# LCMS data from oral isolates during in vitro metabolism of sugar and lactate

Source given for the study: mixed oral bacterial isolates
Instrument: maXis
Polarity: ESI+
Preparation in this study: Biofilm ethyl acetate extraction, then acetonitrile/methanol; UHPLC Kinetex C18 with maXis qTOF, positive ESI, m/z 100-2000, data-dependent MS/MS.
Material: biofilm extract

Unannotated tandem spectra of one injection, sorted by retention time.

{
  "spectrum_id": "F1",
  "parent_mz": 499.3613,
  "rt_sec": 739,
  "productMz": [109.0251, 161.1725, 184.8924, 197.0889, 198.9962, 199.1169, 229.1832, 233.1136, 244.1218, 248.1339, 250.1632, 311.2411, 324.2779, 335.2643, 354.3199, 364.2749, 368.3811, 371.2554, 381.2419, 384.3257, 389.2574, 426.2563, 435.2898, 435.3313, 436.1622, 441.1181, 457.2724, 459.2842, 459.3506, 461.3713, 467.2592, 479.3911, 481.4500, 496.3471, 497.3629, 499.3592],
  "rel": [54, 45, 67, 44, 62, 57, 41, 66, 51, 47, 42, 51, 44, 73, 45, 43, 45, 51, 57, 55, 59, 42, 66, 56, 47, 50, 99, 44, 50, 56, 44, 55, 50, 141, 294, 999]
}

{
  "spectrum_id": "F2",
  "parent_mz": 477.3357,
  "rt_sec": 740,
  "productMz": [116.0576, 119.0844, 130.1614, 135.0033, 142.0913, 172.1177, 237.9854, 249.1004, 250.1569, 254.9866, 273.1824, 283.2566, 284.2729, 285.0237, 401.1938, 409.2904, 417.2363, 417.3419, 433.3198, 435.2690, 437.2643, 438.3387, 439.0598, 439.1312, 439.3193, 440.1366, 446.2281, 462.2780, 474.1071, 474.3281, 474.4011, 475.0991, 475.2691, 475.3175, 475.4168, 477.3336],
  "rel": [81, 67, 88, 91, 64, 136, 65, 72, 79, 64, 65, 78, 78, 82, 68, 130, 67, 78, 74, 75, 65, 79, 69, 999, 129, 171, 79, 92, 140, 65, 81, 237, 69, 643, 116, 708]
}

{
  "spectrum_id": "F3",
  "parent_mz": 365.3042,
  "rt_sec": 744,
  "productMz": [116.0462, 119.0822, 145.0361, 158.9668, 172.1102, 174.0635, 184.0706, 212.1518, 226.9531, 233.1531, 245.1022, 299.2285, 301.2044, 309.2130, 322.1632, 323.2930, 324.1739, 327.2269, 343.0156, 344.9645, 349.2805, 350.1551, 355.7372, 363.1509, 363.2380, 363.3069, 365.3026],
  "rel": [82, 71, 50, 123, 55, 71, 40, 49, 61, 83, 73, 67, 66, 119, 59, 65, 50, 135, 73, 42, 33, 59, 65, 67, 63, 80, 999]
}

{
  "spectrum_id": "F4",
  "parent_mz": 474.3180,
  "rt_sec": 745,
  "productMz": [116.0548, 122.1070, 123.1141, 129.9731, 134.0984, 135.0022, 149.1403, 172.1148, 173.1196, 200.1208, 217.0820, 258.2257, 265.9646, 267.1928, 321.2354, 328.2574, 329.2462, 336.9234, 405.2702, 406.2203, 406.3767, 414.7360, 434.2916, 435.2806, 437.3602, 458.3116, 460.3632, 471.1002, 471.2901, 471.3526, 472.1100, 472.2748, 472.3335, 472.3839, 472.7692, 474.3125],
  "rel": [309, 164, 164, 175, 205, 170, 253, 428, 152, 208, 158, 175, 146, 149, 143, 158, 205, 390, 190, 146, 190, 152, 161, 146, 155, 146, 166, 208, 303, 205, 434, 184, 149, 268, 175, 999]
}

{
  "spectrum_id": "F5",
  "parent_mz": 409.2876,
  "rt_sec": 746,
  "productMz": [119.0866, 135.0010, 137.1414, 163.1435, 166.0646, 173.1327, 177.1651, 180.9600, 184.0764, 189.0341, 189.1600, 240.2412, 250.1772, 257.2209, 264.2672, 282.2784, 283.2731, 304.2603, 319.2018, 327.2810, 339.2591, 344.1963, 360.2863, 361.2048, 365.3241, 367.2357, 379.2550, 383.3237, 384.2595, 391.2625, 393.2176, 393.3596, 398.7659, 398.8295, 407.3743, 409.2847],
  "rel": [105, 87, 82, 100, 97, 85, 102, 105, 368, 103, 78, 82, 125, 103, 286, 220, 100, 78, 92, 97, 117, 95, 137, 83, 95, 87, 85, 80, 78, 85, 108, 92, 85, 100, 98, 999]
}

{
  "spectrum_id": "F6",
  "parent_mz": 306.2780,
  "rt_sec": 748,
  "productMz": [133.8979, 135.1166, 175.1417, 193.0833, 216.1270, 257.2255, 260.1672, 268.2119, 281.1873, 285.0203, 289.2876, 302.3141, 304.1023, 304.2342, 306.2742],
  "rel": [432, 358, 155, 398, 189, 202, 331, 378, 297, 304, 391, 223, 310, 344, 999]
}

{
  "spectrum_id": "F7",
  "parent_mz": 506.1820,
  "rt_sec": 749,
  "productMz": [128.1439, 131.0871, 138.0612, 150.9701, 157.1004, 167.9942, 172.1195, 173.1195, 187.1126, 203.1416, 222.0050, 225.1338, 226.9530, 227.0880, 234.0565, 256.2879, 257.9282, 271.0844, 298.9944, 311.3147, 327.2281, 328.9752, 343.2884, 409.2863, 421.2530, 445.3792, 448.2903, 464.1258, 465.3235, 467.3623, 476.2327, 483.8721, 504.2462, 504.3213, 504.4410, 506.1801],
  "rel": [54, 65, 45, 48, 54, 51, 55, 53, 58, 58, 53, 51, 56, 53, 51, 60, 53, 74, 52, 61, 44, 48, 53, 68, 59, 45, 48, 48, 51, 61, 45, 45, 59, 52, 57, 999]
}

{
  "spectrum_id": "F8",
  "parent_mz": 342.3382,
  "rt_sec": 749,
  "productMz": [97.1054, 110.0603, 110.1062, 125.0004, 138.1266, 173.1326, 177.1279, 184.0720, 187.1426, 198.1800, 202.0114, 202.1283, 213.1588, 216.0041, 225.0472, 239.1165, 244.1777, 251.2534, 264.2826, 266.2793, 281.2807, 283.2635, 284.2995, 285.0315, 286.2188, 294.9714, 301.2159, 322.3168, 324.1846, 324.3223, 325.3072, 337.0448, 340.0952, 340.2520, 340.2934, 342.3350],
  "rel": [156, 122, 190, 163, 101, 91, 115, 74, 154, 149, 156, 135, 91, 84, 159, 101, 151, 98, 125, 183, 144, 106, 142, 159, 96, 118, 86, 108, 163, 122, 108, 79, 89, 91, 135, 999]
}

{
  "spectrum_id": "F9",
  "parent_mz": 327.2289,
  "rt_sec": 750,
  "productMz": [97.0661, 130.0682, 136.1154, 139.1506, 141.0209, 144.1387, 153.1247, 154.1368, 163.1482, 173.1325, 182.1558, 183.2129, 184.8842, 191.1715, 195.1740, 220.8601, 228.2079, 247.2395, 265.2539, 266.2572, 267.2597, 268.2802, 282.2026, 284.2578, 284.2887, 286.3093, 287.2026, 309.2148, 311.2358, 311.2895, 312.2985, 325.1577, 325.2064, 325.2675, 325.3393, 327.2273],
  "rel": [49, 39, 40, 53, 53, 40, 83, 65, 82, 51, 56, 49, 58, 52, 47, 44, 44, 47, 50, 103, 67, 49, 41, 73, 44, 83, 41, 47, 41, 41, 48, 51, 55, 53, 40, 999]
}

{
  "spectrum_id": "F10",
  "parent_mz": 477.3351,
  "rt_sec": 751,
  "productMz": [116.0519, 140.1407, 167.9953, 172.1167, 173.1142, 175.0915, 225.1128, 242.9787, 252.9793, 255.1771, 257.1583, 285.0230, 310.3099, 311.3321, 321.0959, 334.2553, 393.3079, 397.1576, 433.2641, 434.1898, 435.2812, 437.3072, 439.1337, 439.3347, 439.3648, 440.1328, 440.1987, 441.1470, 445.1396, 457.2976, 474.2947, 474.4168, 475.0922, 475.3184, 475.5421, 477.3319],
  "rel": [278, 110, 56, 186, 53, 56, 60, 78, 74, 61, 61, 149, 70, 56, 77, 56, 58, 56, 73, 54, 64, 95, 999, 57, 69, 201, 58, 52, 58, 61, 76, 98, 58, 470, 52, 785]
}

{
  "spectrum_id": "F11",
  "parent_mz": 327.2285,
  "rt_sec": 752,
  "productMz": [93.0824, 94.0720, 97.0622, 107.0845, 108.0898, 119.0843, 125.0982, 125.1294, 135.0795, 135.1142, 136.1177, 137.1308, 139.1154, 143.1059, 149.1319, 153.1247, 167.1414, 168.1463, 174.1211, 200.1628, 209.1879, 214.1915, 248.2528, 265.2637, 266.2600, 271.2446, 283.2636, 284.2665, 284.2927, 286.2792, 310.2585, 311.3040, 325.2101, 325.2388, 325.2877, 327.2278],
  "rel": [50, 51, 51, 53, 67, 57, 66, 50, 60, 57, 58, 49, 50, 45, 61, 83, 56, 57, 43, 56, 53, 49, 81, 51, 45, 44, 45, 56, 70, 56, 50, 48, 45, 48, 62, 999]
}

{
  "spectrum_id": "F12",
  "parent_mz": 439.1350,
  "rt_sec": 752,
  "productMz": [95.0958, 103.0294, 109.1019, 116.0525, 135.0032, 140.1395, 141.1580, 147.1167, 159.0796, 167.9941, 172.1141, 183.1779, 208.0726, 220.1243, 239.9850, 244.2087, 256.1381, 268.1954, 269.2623, 270.1938, 270.2298, 270.2625, 283.2065, 283.2600, 285.0317, 310.3115, 311.3099, 313.2031, 379.2003, 379.3011, 399.1948, 400.2015, 436.4068, 437.2409, 437.3158, 439.1317],
  "rel": [91, 77, 101, 107, 80, 83, 89, 83, 80, 80, 451, 77, 111, 97, 86, 84, 83, 76, 79, 93, 114, 83, 90, 122, 90, 999, 288, 77, 87, 79, 280, 86, 82, 142, 156, 389]
}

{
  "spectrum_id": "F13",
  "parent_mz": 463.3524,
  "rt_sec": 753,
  "productMz": [109.1029, 115.0833, 167.9992, 172.1127, 177.1635, 179.1571, 186.1419, 187.0662, 214.2526, 227.1448, 252.1752, 278.0290, 278.2049, 282.2827, 310.3071, 311.3215, 327.2376, 336.1755, 339.2366, 347.1374, 383.2141, 393.1539, 399.2012, 421.3089, 421.3681, 422.5005, 435.7670, 448.3532, 449.3061, 460.2589, 460.3231, 461.2298, 461.3007, 461.3454, 461.3737, 463.3502],
  "rel": [21, 29, 24, 22, 22, 18, 20, 21, 19, 22, 20, 26, 21, 24, 46, 20, 23, 42, 24, 24, 26, 21, 22, 28, 20, 25, 23, 23, 21, 20, 36, 22, 45, 37, 32, 999]
}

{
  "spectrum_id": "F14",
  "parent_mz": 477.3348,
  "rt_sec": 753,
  "productMz": [116.0525, 128.1438, 149.0225, 172.1147, 173.1220, 180.0426, 212.1052, 226.1531, 251.1460, 275.1659, 283.2767, 310.3145, 317.2487, 328.1704, 355.3204, 356.6647, 357.1346, 357.2701, 361.3178, 396.0953, 418.3300, 433.2696, 434.2644, 435.3079, 435.3656, 439.1281, 440.1381, 458.3322, 474.2516, 474.4090, 474.4836, 475.0924, 475.3181, 475.3826, 475.8241, 477.3337],
  "rel": [51, 49, 67, 221, 80, 51, 63, 59, 59, 66, 56, 55, 57, 52, 51, 54, 53, 50, 59, 63, 63, 57, 61, 54, 67, 173, 55, 58, 57, 79, 50, 94, 309, 85, 50, 999]
}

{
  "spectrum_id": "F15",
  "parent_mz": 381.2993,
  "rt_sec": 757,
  "productMz": [105.0695, 112.9899, 116.9546, 119.0864, 127.1117, 140.1476, 154.9721, 166.0803, 167.9940, 170.0016, 172.1152, 172.9883, 173.1167, 184.0758, 188.9982, 204.1324, 218.0984, 227.0667, 239.2362, 241.0743, 256.1665, 264.2660, 297.1386, 315.2206, 321.3131, 334.1822, 335.0960, 339.1793, 341.1746, 348.1465, 351.1384, 353.4170, 362.1843, 378.3091, 379.2968, 381.2958],
  "rel": [28, 30, 26, 26, 19, 21, 23, 17, 20, 26, 30, 19, 18, 21, 21, 19, 41, 20, 24, 18, 30, 20, 20, 18, 19, 20, 18, 23, 20, 21, 23, 26, 22, 22, 21, 999]
}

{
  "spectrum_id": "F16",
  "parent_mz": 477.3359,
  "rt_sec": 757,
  "productMz": [107.0823, 116.0514, 137.1342, 150.1274, 165.0815, 167.9915, 172.1146, 177.1620, 191.0393, 195.0972, 222.9559, 261.2175, 284.0172, 285.0256, 295.0291, 306.2817, 311.1773, 327.2263, 341.3143, 379.3046, 382.0537, 397.0739, 407.2589, 421.3637, 427.3122, 433.3107, 439.1308, 440.0891, 440.1346, 457.3439, 459.3511, 474.4052, 475.1006, 475.3197, 475.4048, 477.3312],
  "rel": [66, 98, 95, 66, 78, 77, 133, 68, 91, 74, 91, 71, 81, 87, 71, 81, 75, 80, 83, 71, 100, 81, 98, 77, 75, 68, 776, 71, 115, 83, 77, 228, 136, 708, 100, 999]
}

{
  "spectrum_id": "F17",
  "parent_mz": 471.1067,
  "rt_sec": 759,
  "productMz": [116.0513, 137.1342, 153.0236, 171.1193, 172.1141, 173.1193, 183.0539, 187.1505, 191.0998, 200.9454, 210.0695, 220.0710, 254.1987, 259.1631, 271.2054, 286.0373, 294.2776, 373.7630, 395.1649, 415.1923, 416.1834, 417.1868, 426.8270, 427.3247, 427.3576, 432.3254, 433.2777, 433.3647, 453.3369, 454.3442, 461.3321, 468.3088, 468.4427, 468.5371, 469.3362, 471.1043],
  "rel": [504, 93, 96, 84, 579, 93, 87, 192, 84, 75, 96, 91, 89, 86, 103, 122, 133, 80, 91, 268, 200, 82, 112, 107, 103, 87, 77, 107, 136, 87, 82, 79, 84, 94, 77, 999]
}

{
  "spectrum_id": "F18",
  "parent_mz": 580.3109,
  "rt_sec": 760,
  "productMz": [138.1148, 156.1338, 172.1165, 185.0058, 189.1392, 190.1412, 227.1627, 279.1250, 279.2014, 282.2797, 283.2831, 300.2887, 301.2903, 308.2909, 311.0019, 415.2785, 423.2737, 443.2978, 446.2358, 447.3514, 455.3161, 462.4056, 489.5177, 503.4370, 516.4293, 539.3594, 561.4961, 562.4478, 564.5339, 565.5274, 574.8913, 577.3929, 577.5545, 578.4747, 578.5270, 580.3084],
  "rel": [112, 106, 246, 122, 805, 186, 120, 110, 108, 789, 384, 432, 130, 138, 122, 116, 102, 102, 128, 238, 102, 112, 104, 110, 102, 130, 124, 108, 188, 144, 130, 106, 102, 108, 262, 999]
}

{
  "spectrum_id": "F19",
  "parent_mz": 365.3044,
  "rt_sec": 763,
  "productMz": [105.0676, 117.0697, 119.0863, 130.0794, 131.0858, 133.1089, 135.1140, 142.0767, 145.0997, 147.1164, 149.1341, 157.1022, 159.1176, 160.1177, 163.0523, 163.1438, 174.1340, 185.1437, 197.1331, 200.9629, 205.1910, 213.1496, 241.1947, 247.2350, 255.2137, 259.2526, 278.2941, 305.1611, 325.3460, 327.2261, 331.2489, 337.1720, 345.1412, 363.1582, 363.2462, 365.3018],
  "rel": [22, 25, 24, 20, 18, 22, 21, 19, 87, 23, 20, 24, 87, 29, 24, 21, 17, 18, 24, 23, 24, 21, 24, 23, 19, 18, 19, 24, 21, 35, 24, 23, 21, 23, 30, 999]
}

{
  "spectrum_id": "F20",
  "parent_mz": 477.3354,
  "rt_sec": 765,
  "productMz": [116.0553, 128.1390, 150.1247, 151.1433, 167.9886, 171.0773, 173.1190, 209.1155, 210.1846, 222.0739, 226.9524, 256.2999, 257.2279, 269.1865, 286.1472, 338.3421, 351.2759, 391.1510, 417.2918, 428.2542, 429.3133, 431.3321, 433.2645, 438.1915, 439.1353, 440.1368, 441.3801, 458.3866, 460.3143, 463.3512, 474.3068, 474.3439, 474.8295, 475.0969, 475.3176, 477.3310],
  "rel": [82, 43, 51, 54, 50, 43, 54, 49, 66, 43, 42, 46, 50, 47, 41, 49, 45, 52, 64, 51, 44, 45, 42, 58, 105, 81, 43, 42, 44, 43, 46, 44, 72, 129, 460, 999]
}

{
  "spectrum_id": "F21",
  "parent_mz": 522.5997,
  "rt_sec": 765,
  "productMz": [119.0862, 156.1410, 177.0453, 184.0728, 184.8864, 185.0732, 212.1395, 214.1531, 224.0237, 230.1929, 250.2577, 258.2727, 269.2616, 270.3196, 271.2344, 294.1440, 341.1447, 418.2356, 467.2392, 476.8134, 479.3444, 480.3389, 482.3441, 483.1880, 483.3614, 484.3918, 489.1383, 504.4727, 506.5027, 508.1583, 519.4642, 519.5629, 520.2889, 520.3470, 520.4896, 522.5954],
  "rel": [31, 33, 29, 33, 26, 26, 26, 30, 27, 32, 32, 26, 29, 29, 32, 32, 33, 31, 28, 27, 69, 34, 26, 28, 33, 33, 26, 26, 27, 27, 53, 28, 26, 30, 62, 999]
}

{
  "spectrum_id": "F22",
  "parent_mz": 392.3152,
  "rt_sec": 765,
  "productMz": [116.0458, 120.9898, 145.1028, 167.9911, 172.1125, 183.1182, 184.0765, 204.0830, 212.0526, 215.1795, 225.9342, 259.2395, 260.2306, 264.2718, 265.9669, 270.1931, 280.0030, 305.2199, 310.3102, 315.2166, 327.2187, 335.2267, 351.2699, 351.3095, 352.2763, 353.3080, 355.2034, 362.2672, 368.3799, 371.2618, 372.2595, 373.2816, 374.2127, 381.2639, 390.3013, 392.3119],
  "rel": [38, 27, 29, 31, 114, 40, 51, 57, 21, 27, 29, 44, 44, 31, 38, 29, 30, 27, 66, 28, 23, 24, 37, 28, 27, 38, 31, 29, 29, 64, 29, 34, 23, 34, 39, 999]
}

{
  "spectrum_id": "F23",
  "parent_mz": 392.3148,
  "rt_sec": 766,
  "productMz": [121.0510, 156.1385, 162.0347, 167.0380, 172.1122, 180.9914, 184.0727, 189.0006, 212.1597, 213.1581, 237.1440, 239.1834, 250.2505, 264.2641, 273.2637, 278.9050, 310.3033, 310.3312, 311.3066, 315.2271, 323.2991, 348.7960, 350.2917, 351.1191, 351.2273, 351.2683, 353.2555, 371.2578, 372.3746, 373.2469, 390.2185, 390.3020, 392.3113],
  "rel": [36, 36, 35, 20, 79, 56, 70, 36, 46, 40, 50, 42, 43, 37, 22, 36, 68, 38, 46, 35, 24, 53, 41, 53, 38, 35, 36, 64, 21, 57, 73, 45, 999]
}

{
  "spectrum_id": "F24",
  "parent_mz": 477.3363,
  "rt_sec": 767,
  "productMz": [130.1609, 140.1545, 172.1158, 174.1102, 178.0335, 193.0827, 201.0473, 203.8620, 236.0237, 236.0543, 283.1688, 358.2366, 392.2222, 408.3594, 415.2988, 416.2719, 424.1331, 428.8061, 435.3568, 437.3060, 439.1261, 440.1223, 446.2198, 454.9840, 474.1062, 474.3004, 474.3741, 474.4206, 475.0918, 475.3196, 475.3833, 477.3312],
  "rel": [78, 70, 173, 67, 85, 73, 58, 74, 116, 65, 75, 62, 80, 61, 59, 66, 78, 58, 67, 63, 434, 102, 107, 104, 80, 113, 63, 156, 111, 910, 120, 999]
}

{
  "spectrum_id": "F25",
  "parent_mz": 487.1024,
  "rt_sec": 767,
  "productMz": [109.0954, 133.0949, 156.1366, 157.1345, 178.1246, 200.2031, 201.0868, 226.9450, 248.1455, 273.1420, 283.2604, 286.2380, 309.1894, 311.2912, 359.3637, 416.2110, 421.3057, 421.3321, 421.4119, 422.3011, 441.1750, 443.1503, 443.3347, 445.3401, 446.3465, 447.3581, 463.3465, 466.3890, 467.3436, 469.3636, 471.8115, 484.3866, 484.4740, 485.0269, 485.3831, 485.4814],
  "rel": [147, 129, 281, 142, 124, 319, 155, 124, 121, 147, 180, 165, 136, 165, 131, 198, 144, 136, 185, 126, 131, 139, 126, 221, 160, 245, 173, 170, 124, 131, 131, 193, 721, 144, 999, 258]
}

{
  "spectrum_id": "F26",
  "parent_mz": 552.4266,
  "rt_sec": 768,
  "productMz": [116.0565, 119.0841, 128.1413, 147.0801, 173.0981, 183.1182, 203.1098, 227.1773, 230.1735, 231.1783, 275.1720, 278.2873, 298.3401, 331.0060, 363.3172, 365.2468, 371.2948, 378.2080, 382.2400, 411.3613, 492.3303, 509.3164, 519.3406, 529.3939, 532.5306, 534.3876, 534.5579, 549.3628, 549.4010, 549.5034, 550.3774, 550.4276, 550.5313, 550.6247, 550.7209, 552.4190],
  "rel": [95, 105, 109, 111, 93, 88, 82, 79, 340, 88, 97, 155, 172, 107, 104, 80, 93, 75, 125, 95, 82, 88, 73, 154, 75, 73, 73, 155, 84, 154, 120, 79, 216, 543, 77, 999]
}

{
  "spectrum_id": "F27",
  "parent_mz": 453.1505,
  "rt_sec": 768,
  "productMz": [116.0458, 121.0992, 134.9959, 141.0678, 155.0810, 163.1437, 167.9937, 203.1042, 213.1495, 245.1420, 252.1589, 257.1953, 264.2754, 290.2082, 301.1794, 302.3063, 307.2399, 312.2064, 336.1274, 385.2341, 396.1595, 397.3103, 409.3271, 411.2644, 413.1595, 420.3588, 433.2945, 434.3133, 435.3175, 437.3434, 450.3055, 450.4027, 451.2683, 451.3173, 451.4287, 453.1543],
  "rel": [463, 419, 404, 389, 397, 426, 367, 426, 411, 455, 478, 507, 411, 375, 367, 426, 397, 404, 433, 389, 448, 455, 470, 558, 375, 478, 441, 375, 500, 720, 654, 999, 639, 566, 852, 757]
}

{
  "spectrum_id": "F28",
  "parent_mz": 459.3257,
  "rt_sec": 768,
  "productMz": [109.0954, 132.9573, 150.1263, 156.1311, 172.1176, 177.1645, 181.1522, 215.1415, 226.0658, 226.1676, 242.9750, 263.1055, 269.2192, 271.2383, 309.2105, 386.3755, 402.8246, 403.2321, 407.2906, 408.7257, 415.2941, 417.2634, 418.0724, 419.3120, 420.0619, 420.2960, 423.3509, 436.3147, 437.8000, 439.3949, 456.2714, 456.4486, 457.2665, 457.2954, 457.4591, 459.3194],
  "rel": [53, 52, 104, 50, 59, 109, 50, 60, 54, 52, 55, 47, 57, 57, 62, 76, 49, 73, 52, 54, 50, 62, 71, 126, 74, 49, 53, 50, 72, 58, 64, 118, 69, 55, 55, 999]
}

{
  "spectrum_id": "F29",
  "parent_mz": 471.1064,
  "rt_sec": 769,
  "productMz": [116.0521, 128.1401, 164.1417, 172.1147, 173.0955, 174.0525, 196.1061, 197.1386, 197.9750, 201.1940, 216.9230, 231.1270, 233.0856, 244.9801, 261.1208, 262.1670, 281.1832, 283.2695, 286.0351, 287.0368, 312.3088, 327.2656, 353.2370, 357.0626, 397.9385, 419.7878, 425.3393, 426.3167, 436.3439, 466.3721, 468.3536, 468.4533, 469.3076, 469.3522, 469.4527, 471.1032],
  "rel": [558, 92, 104, 528, 76, 126, 93, 74, 93, 111, 95, 98, 74, 74, 93, 74, 79, 92, 98, 74, 112, 98, 95, 87, 77, 84, 93, 82, 95, 87, 130, 607, 93, 158, 207, 999]
}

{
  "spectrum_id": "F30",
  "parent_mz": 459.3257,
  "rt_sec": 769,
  "productMz": [96.0880, 115.9387, 133.1065, 147.1260, 150.1248, 167.9957, 198.9956, 213.0827, 233.1434, 236.0605, 238.1567, 288.0323, 328.3177, 345.1558, 345.2150, 354.1053, 396.3005, 411.3170, 416.1869, 416.3006, 418.0688, 419.2883, 420.2854, 421.3072, 421.3469, 437.3130, 439.3088, 439.3565, 441.3279, 443.3308, 456.3736, 457.1878, 457.3017, 457.3945, 457.4608, 459.3190],
  "rel": [50, 49, 57, 64, 42, 48, 34, 46, 49, 55, 61, 61, 50, 39, 47, 46, 50, 44, 34, 35, 45, 41, 37, 88, 48, 88, 49, 39, 39, 45, 47, 48, 84, 36, 54, 999]
}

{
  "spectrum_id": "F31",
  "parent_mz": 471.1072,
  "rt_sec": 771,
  "productMz": [116.0529, 129.9952, 151.1139, 172.1159, 173.1205, 174.1193, 200.9514, 201.1884, 202.1996, 208.0692, 217.1662, 224.9689, 228.1892, 234.0435, 234.1867, 282.2620, 295.2508, 300.2922, 311.2997, 326.1250, 328.2057, 345.2850, 366.2477, 367.2500, 400.3119, 424.3873, 427.4102, 431.1832, 437.3335, 451.3214, 455.3322, 468.3567, 468.4576, 469.3652, 469.4677, 471.1032],
  "rel": [214, 59, 57, 220, 125, 94, 61, 59, 58, 50, 48, 49, 67, 61, 60, 69, 73, 71, 65, 54, 70, 56, 48, 56, 69, 48, 57, 72, 52, 54, 58, 109, 247, 102, 134, 999]
}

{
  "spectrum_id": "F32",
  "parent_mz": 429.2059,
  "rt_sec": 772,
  "productMz": [116.0522, 117.0534, 118.9385, 135.1207, 158.9637, 163.1410, 165.0889, 172.1156, 173.1058, 203.1409, 211.0422, 224.1063, 226.9400, 247.1589, 255.9908, 283.2826, 293.1889, 298.1956, 311.2890, 315.2412, 324.2444, 363.2866, 379.1527, 385.3135, 387.2755, 389.2823, 391.2924, 399.3209, 410.3888, 426.3328, 426.4035, 426.4848, 427.2399, 427.2992, 427.4245, 429.2021],
  "rel": [55, 57, 52, 54, 48, 66, 52, 197, 54, 48, 60, 91, 61, 47, 77, 74, 50, 80, 59, 68, 63, 59, 49, 66, 64, 119, 72, 47, 60, 45, 64, 80, 102, 60, 65, 999]
}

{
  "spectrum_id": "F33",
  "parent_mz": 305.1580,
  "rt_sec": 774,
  "productMz": [121.0991, 144.0330, 204.0892, 245.1292, 246.2241, 285.0255, 294.0241, 303.1958, 305.1551],
  "rel": [131, 38, 53, 110, 59, 64, 40, 50, 999]
}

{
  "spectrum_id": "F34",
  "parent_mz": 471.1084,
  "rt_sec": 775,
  "productMz": [90.9799, 116.0522, 116.0755, 117.0529, 121.1011, 128.1423, 157.1569, 172.1144, 173.1185, 184.1857, 200.9453, 217.1217, 218.0717, 227.0768, 241.1135, 245.0853, 265.9615, 279.1936, 286.0318, 297.1854, 306.0925, 309.2482, 367.3331, 383.2747, 421.7420, 429.2751, 431.1631, 431.2897, 432.1629, 433.1611, 433.3102, 453.3289, 468.4596, 469.3604, 469.4576, 471.1014],
  "rel": [45, 177, 49, 45, 53, 45, 43, 111, 137, 95, 78, 54, 53, 107, 53, 41, 50, 44, 59, 41, 47, 41, 41, 50, 50, 44, 428, 50, 109, 63, 68, 81, 68, 121, 59, 999]
}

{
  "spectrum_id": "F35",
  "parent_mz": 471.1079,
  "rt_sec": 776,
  "productMz": [116.0533, 117.0524, 121.0741, 128.1467, 129.9874, 157.1687, 172.1169, 173.1191, 183.1872, 200.9507, 204.0800, 212.0401, 227.0826, 227.1884, 229.0761, 231.1774, 256.2131, 265.1423, 286.0364, 305.2332, 309.2448, 318.1130, 340.3470, 395.1480, 431.1653, 431.2906, 432.1706, 433.1625, 433.2685, 451.3238, 467.4514, 468.3478, 468.4600, 468.9887, 469.3608, 471.1072],
  "rel": [208, 51, 43, 49, 42, 57, 417, 80, 54, 72, 44, 45, 177, 54, 43, 43, 60, 43, 81, 46, 46, 48, 43, 46, 661, 61, 417, 159, 51, 84, 49, 88, 156, 47, 234, 999]
}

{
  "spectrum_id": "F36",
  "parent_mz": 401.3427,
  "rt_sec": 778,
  "productMz": [107.0472, 110.1038, 115.0895, 119.0885, 121.1059, 131.0862, 133.1040, 135.0806, 137.1273, 141.0705, 145.1020, 151.1120, 157.1009, 159.1211, 163.1519, 171.1275, 175.1164, 183.1244, 184.0730, 187.1211, 189.1286, 193.1971, 202.0910, 219.2135, 250.2553, 257.2334, 264.2647, 291.3472, 292.2719, 316.9812, 343.2423, 371.2536, 383.3275, 399.2704, 399.3072, 401.3460],
  "rel": [73, 61, 61, 80, 60, 70, 92, 63, 60, 70, 111, 59, 80, 65, 61, 70, 109, 67, 146, 70, 65, 61, 60, 66, 71, 70, 65, 71, 65, 63, 61, 71, 110, 114, 142, 999]
}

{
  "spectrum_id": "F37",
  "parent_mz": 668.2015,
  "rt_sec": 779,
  "productMz": [124.0726, 128.1443, 132.9491, 141.9780, 172.1169, 201.1251, 226.9509, 245.0536, 256.1139, 259.0269, 263.0674, 264.0760, 279.0386, 345.1126, 345.2086, 369.2796, 370.2760, 376.0954, 404.9193, 462.1211, 462.9992, 463.1209, 464.1117, 464.1862, 465.1119, 466.1062, 467.1191, 468.1320, 525.0977, 540.9029, 598.9020, 623.0665, 665.2616, 665.3195, 666.2541, 668.2034],
  "rel": [35, 182, 41, 35, 41, 35, 123, 36, 44, 41, 83, 48, 70, 41, 36, 80, 48, 43, 34, 60, 40, 59, 999, 46, 311, 256, 84, 40, 37, 38, 37, 34, 36, 33, 35, 130]
}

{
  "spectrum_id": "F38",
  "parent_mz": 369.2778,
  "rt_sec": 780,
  "productMz": [107.9642, 123.1146, 131.0855, 147.1102, 149.1302, 156.1397, 172.1177, 185.1261, 214.1372, 241.0727, 267.2102, 278.1832, 301.2058, 313.2399, 321.1582, 322.3791, 328.2299, 348.7021, 357.1968, 367.1424, 367.2300, 367.2991, 369.2759],
  "rel": [60, 82, 70, 79, 82, 97, 92, 41, 50, 67, 103, 48, 76, 74, 50, 44, 36, 54, 70, 54, 70, 95, 999]
}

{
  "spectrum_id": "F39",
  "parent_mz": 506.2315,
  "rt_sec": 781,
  "productMz": [109.0993, 110.0430, 116.0526, 137.0633, 150.1238, 156.1357, 172.1118, 172.9907, 173.1134, 185.8941, 194.0154, 216.9137, 225.0222, 244.1796, 273.1025, 282.2715, 284.3047, 302.1355, 303.1480, 315.2513, 322.2080, 334.1064, 336.1132, 351.1894, 376.1972, 391.1792, 435.3214, 463.3506, 465.3336, 467.3334, 503.3394, 503.4353, 503.8327, 504.3438, 504.4356, 506.2276],
  "rel": [45, 37, 60, 36, 35, 48, 102, 61, 47, 39, 39, 42, 33, 39, 37, 38, 40, 44, 34, 33, 33, 45, 43, 39, 35, 43, 33, 33, 50, 34, 48, 47, 32, 39, 607, 999]
}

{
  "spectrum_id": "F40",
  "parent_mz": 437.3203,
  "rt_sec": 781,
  "productMz": [140.0623, 163.1459, 169.0992, 173.0977, 175.1408, 178.1163, 180.9563, 189.1289, 193.1598, 197.1381, 205.9185, 219.1382, 222.1268, 224.9625, 243.1420, 253.1548, 267.9042, 268.2631, 269.2684, 287.2452, 296.2956, 297.2921, 314.3135, 320.2534, 353.2437, 359.2650, 359.3329, 393.3416, 394.3528, 408.3145, 419.3310, 420.3293, 421.3359, 434.3942, 435.3171, 435.3929],
  "rel": [234, 225, 234, 251, 221, 293, 246, 242, 281, 263, 306, 234, 217, 217, 230, 221, 378, 510, 319, 272, 230, 268, 246, 272, 234, 230, 268, 221, 225, 230, 620, 340, 353, 599, 327, 999]
}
